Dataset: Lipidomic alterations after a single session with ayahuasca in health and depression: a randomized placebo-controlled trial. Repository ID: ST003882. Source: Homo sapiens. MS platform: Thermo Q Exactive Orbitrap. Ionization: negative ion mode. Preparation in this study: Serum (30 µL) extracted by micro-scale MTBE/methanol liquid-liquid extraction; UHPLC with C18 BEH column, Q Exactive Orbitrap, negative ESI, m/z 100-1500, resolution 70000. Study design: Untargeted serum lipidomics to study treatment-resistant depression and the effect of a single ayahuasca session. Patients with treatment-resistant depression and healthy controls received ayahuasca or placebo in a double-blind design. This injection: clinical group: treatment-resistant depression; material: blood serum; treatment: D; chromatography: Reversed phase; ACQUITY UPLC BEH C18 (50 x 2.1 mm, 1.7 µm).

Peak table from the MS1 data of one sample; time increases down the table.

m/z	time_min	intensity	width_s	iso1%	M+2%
410.162	2.62	6.3e4	7	-	-
258.916	2.62	6.1e4	29	-	-
303.233	2.62	5.8e4	5	-	-
283.155	2.62	5.7e4	36	-	-
169.936	2.64	5.7e4	12	-	-
139.023	2.65	6.8e4	90	-	-
136.936	2.65	6.3e4	16	-	-
294.179	2.65	5.9e4	30	-	-
359.208	2.66	5.7e4	9	-	-
513.838	2.66	5.6e4	24	-	-
295.888	2.67	6.4e4	18	-	-
116.929	2.68	6.7e4	39	-	-
141.011	2.70	2.7e5	33	-	-
371.868	2.70	2.6e5	87	-	-
146.961	2.70	1.4e5	56	-	-
475.854	2.70	6.5e4	4	-	-
245.103	2.71	5.8e4	15	-	-
172.951	2.72	6.2e4	14	-	-
139.007	2.73	6.9e4	75	-	-
141.027	2.73	6.6e4	28	-	-
382.942	2.73	6.5e4	10	-	-
238.994	2.73	6.4e4	22	-	-
167.071	2.75	6.1e4	30	-	-
300.912	2.76	1.1e5	51	-	-
410.162	2.76	6.7e4	13	-	-
186.158	2.78	6.4e4	8	-	-
125.900	2.78	6.1e4	9	-	-
213.077	2.78	5.7e4	8	-	-
265.148	2.81	7.7e4	143	-	-
146.960	2.83	1.3e5	24	-	-
140.972	2.85	1.4e5	24	-	-
183.033	2.85	5.6e4	9	-	-
444.864	2.86	7.0e4	18	-	-
116.080	2.88	6.1e4	44	-	-
628.746	2.88	6.1e4	19	-	-
130.095	2.88	5.7e4	4	-	-
146.960	2.89	1.3e5	13	-	-
448.846	2.89	1.1e5	72	-	-
171.066	2.91	8.1e4	43	-	-
572.805	2.92	1.5e5	75	-	-
509.812	2.92	6.6e4	16	-	-
169.017	2.92	6.3e4	4	-	-
352.857	2.93	8.1e4	59	-	-
153.092	2.93	6.7e4	33	-	-
131.061	2.93	6.3e4	30	-	-
357.974	2.93	6.3e4	47	-	-
235.921	2.94	8.8e4	39	-	-
290.169	2.94	6.5e4	30	-	-
334.938	2.94	5.9e4	15	-	-
172.965	2.97	8.3e4	20	-	-
512.838	2.98	1.4e5	80	-	-
136.936	2.98	6.4e4	13	-	-
394.903	2.98	6.0e4	15	-	-
251.148	2.99	6.8e4	50	-	-
163.076	2.99	6.2e4	16	-	-
227.093	3.01	6.3e4	7	-	-
141.027	3.01	5.9e4	8	-	-
301.078	3.01	5.8e4	7	-	-
430.835	3.02	2.1e5	100	-	-
470.828	3.02	8.1e4	108	-	-
139.023	3.03	6.3e4	13	-	-
146.960	3.04	1.3e5	13	-	-
147.014	3.04	7.3e4	17	-	-
412.824	3.04	7.3e4	44	-	-
123.056	3.04	6.9e4	47	-	-
493.339	3.04	6.4e4	16	-	-
470.279	3.06	1.0e5	34	-	-
376.944	3.06	8.1e4	84	-	-
136.017	3.06	6.4e4	28	-	-
225.150	3.06	6.2e4	27	-	-
146.974	3.06	5.7e4	18	-	-
508.813	3.07	1.4e5	64	-	-
216.917	3.07	8.5e4	5	-	-
415.233	3.07	5.8e4	12	-	-
146.960	3.08	1.4e5	15	-	-
550.769	3.08	7.6e4	45	-	-
154.995	3.08	5.9e4	27	-	-
396.146	3.10	6.1e4	27	-	-
125.900	3.12	1.0e5	24	-	-
197.118	3.12	6.2e4	9	-	-
361.187	3.13	2.5e5	6	-	-
141.063	3.13	1.2e5	6	-	-
117.056	3.13	9.5e4	30	-	-
172.106	3.13	6.4e4	64	-	-
229.108	3.13	6.1e4	18	-	-
245.103	3.13	6.0e4	23	-	-
301.166	3.14	2.4e5	7	-	-
139.077	3.14	5.9e4	27	-	-
172.950	3.15	8.3e4	50	-	-
367.886	3.15	6.9e4	26	-	-
519.279	3.15	6.7e4	20	-	-
372.865	3.17	1.7e5	67	-	-
343.176	3.17	6.1e4	21	-	-
393.904	3.18	1.8e5	140	-	-
289.909	3.18	1.6e5	112	-	-
140.972	3.18	1.2e5	32	-	-
146.971	3.18	1.2e5	114	-	-
146.918	3.18	7.0e4	22	-	-
147.970	3.18	6.9e4	24	-	-
370.923	3.18	5.8e4	7	-	-
